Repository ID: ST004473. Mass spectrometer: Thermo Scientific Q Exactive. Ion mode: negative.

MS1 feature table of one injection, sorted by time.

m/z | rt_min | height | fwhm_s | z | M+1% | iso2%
469.354 | 17.43 | 7.1e5 | 7 | - | - | -
550.949 | 17.43 | 4.9e5 | 3 | - | - | -
715.540 | 17.43 | 4.9e5 | 3 | - | - | -
364.978 | 17.43 | 2.8e5 | 16 | - | - | -
960.965 | 17.43 | 2.7e5 | 7 | - | - | -
345.221 | 17.43 | 2.7e5 | 5 | - | - | -
920.548 | 17.43 | 2.7e5 | 3 | - | - | -
624.484 | 17.43 | 5.7e5 | 3 | - | - | -
838.544 | 17.43 | 4.8e5 | 5 | - | - | -
710.974 | 17.43 | 3.4e5 | 2 | - | - | -
387.269 | 17.44 | 1.5e6 | 8 | - | - | -
616.997 | 17.44 | 8.3e5 | 5 | - | - | -
914.986 | 17.44 | 6.9e5 | 8 | - | - | -
646.018 | 17.44 | 4.8e5 | 2 | - | - | -
962.049 | 17.44 | 4.5e5 | 2 | - | - | -
951.995 | 17.44 | 3.2e5 | 2 | - | - | -
636.494 | 17.44 | 3.1e5 | 7 | - | - | -
263.149 | 17.44 | 3.1e5 | 5 | - | - | -
744.015 | 17.44 | 2.9e5 | 2 | - | - | -
851.025 | 17.44 | 2.8e5 | 8 | - | - | -
788.491 | 17.44 | 3.9e5 | 2 | - | - | -
751.973 | 17.44 | 3.3e5 | 4 | - | - | -
124.002 | 17.44 | 3.2e5 | 2 | - | - | -
751.482 | 17.45 | 7.3e5 | 11 | - | - | -
142.323 | 17.45 | 3.5e5 | 7 | - | - | -
645.476 | 17.45 | 3.3e5 | 2 | - | - | -
142.085 | 17.45 | 2.8e5 | 19 | - | - | -
942.997 | 17.45 | 2.7e5 | 2 | - | - | -
698.500 | 17.45 | 1.6e6 | 20 | - | - | -
728.022 | 17.45 | 5.1e5 | 2 | - | - | -
73.029 | 17.45 | 4.7e5 | 8 | - | - | -
915.486 | 17.45 | 4.6e5 | 2 | - | - | -
794.966 | 17.45 | 3.0e5 | 5 | - | - | -
747.488 | 17.46 | 5.9e5 | 3 | - | - | -
106.041 | 17.46 | 5.9e5 | 2 | - | - | -
386.733 | 17.46 | 4.1e5 | 6 | - | - | -
551.445 | 17.46 | 3.4e5 | 7 | - | - | -
887.031 | 17.46 | 2.5e5 | 3 | - | - | -
304.822 | 17.46 | 8.7e5 | 18 | - | - | -
308.031 | 17.46 | 5.3e5 | 10 | - | - | -
636.993 | 17.46 | 3.4e5 | 2 | - | - | -
522.012 | 17.46 | 3.2e5 | 4 | - | - | -
261.979 | 17.46 | 2.7e5 | 2 | - | - | -
181.087 | 17.46 | 2.3e5 | 9 | - | - | -
665.985 | 17.47 | 4.4e5 | 2 | - | - | -
756.982 | 17.47 | 3.9e5 | 4 | - | - | -
636.465 | 17.47 | 2.4e5 | 4 | - | - | -
570.985 | 17.47 | 2.0e5 | 2 | - | - | -
82.003 | 17.47 | 7.0e5 | 3 | - | - | -
646.019 | 17.48 | 4.8e5 | 2 | - | - | -
633.537 | 17.48 | 3.7e5 | 4 | - | - | -
603.974 | 17.48 | 6.8e5 | 9 | - | - | -
563.514 | 17.48 | 4.2e5 | 3 | - | - | -
882.474 | 17.48 | 3.6e5 | 2 | - | - | -
645.474 | 17.48 | 2.9e5 | 3 | - | - | -
139.728 | 17.48 | 2.7e5 | 5 | - | - | -
140.968 | 17.49 | 5.8e5 | 4 | - | - | -
817.510 | 17.49 | 4.5e5 | 2 | - | - | -
758.968 | 17.49 | 9.0e5 | 3 | - | - | -
800.469 | 17.49 | 3.9e5 | 2 | - | - | -
952.494 | 17.49 | 3.7e5 | 2 | - | - | -
695.007 | 17.49 | 3.6e5 | 3 | - | - | -
624.983 | 17.49 | 3.5e5 | 3 | - | - | -
804.465 | 17.49 | 3.3e5 | 3 | - | - | -
418.974 | 17.50 | 5.1e5 | 3 | - | - | -
703.013 | 17.50 | 3.9e5 | 7 | - | - | -
785.015 | 17.50 | 3.1e5 | 3 | - | - | -
118.970 | 17.50 | 9.2e5 | 6 | - | - | -
387.314 | 17.50 | 5.0e5 | 7 | - | - | -
142.326 | 17.50 | 3.2e5 | 8 | - | - | -
726.984 | 17.50 | 2.5e5 | 2 | - | - | -
792.982 | 17.51 | 2.9e5 | 4 | - | - | -
262.877 | 17.51 | 2.7e5 | 6 | - | - | -
513.489 | 17.51 | 2.7e5 | 5 | - | - | -
576.999 | 17.51 | 4.8e5 | 9 | - | - | -
97.026 | 17.51 | 3.7e5 | 2 | - | - | -
157.123 | 17.51 | 3.4e5 | 2 | - | - | -
788.491 | 17.52 | 5.2e5 | 3 | - | - | -
141.194 | 17.52 | 2.7e5 | 7 | - | - | -
673.974 | 17.52 | 4.5e5 | 5 | - | - | -
598.955 | 17.52 | 4.3e5 | 2 | - | - | -
550.620 | 17.52 | 3.5e5 | 5 | - | - | -
778.937 | 17.52 | 2.6e5 | 4 | - | - | -
386.783 | 17.53 | 1.4e6 | 7 | 1 | 8 | -
739.501 | 17.53 | 1.3e6 | 37 | - | - | -
692.973 | 17.53 | 8.7e5 | 39 | - | - | -
141.966 | 17.53 | 7.5e5 | 6 | - | - | -
305.223 | 17.53 | 6.9e5 | 3 | - | - | -
468.706 | 17.53 | 6.7e5 | 8 | - | - | -
386.733 | 17.53 | 4.6e5 | 5 | - | - | -
451.989 | 17.53 | 3.5e5 | 4 | - | - | -
100.010 | 17.53 | 3.4e5 | 4 | - | - | -
647.973 | 17.53 | 3.0e5 | 1 | - | - | -
833.484 | 17.53 | 6.5e5 | 1 | - | - | -
805.028 | 17.53 | 5.9e5 | 1 | - | - | -
919.987 | 17.53 | 4.8e5 | 3 | - | - | -
677.465 | 17.53 | 3.5e5 | 2 | - | - | -
529.970 | 17.53 | 2.6e5 | 9 | - | - | -
82.003 | 17.54 | 7.6e5 | 7 | - | - | -
305.230 | 17.54 | 7.2e5 | 9 | - | - | -
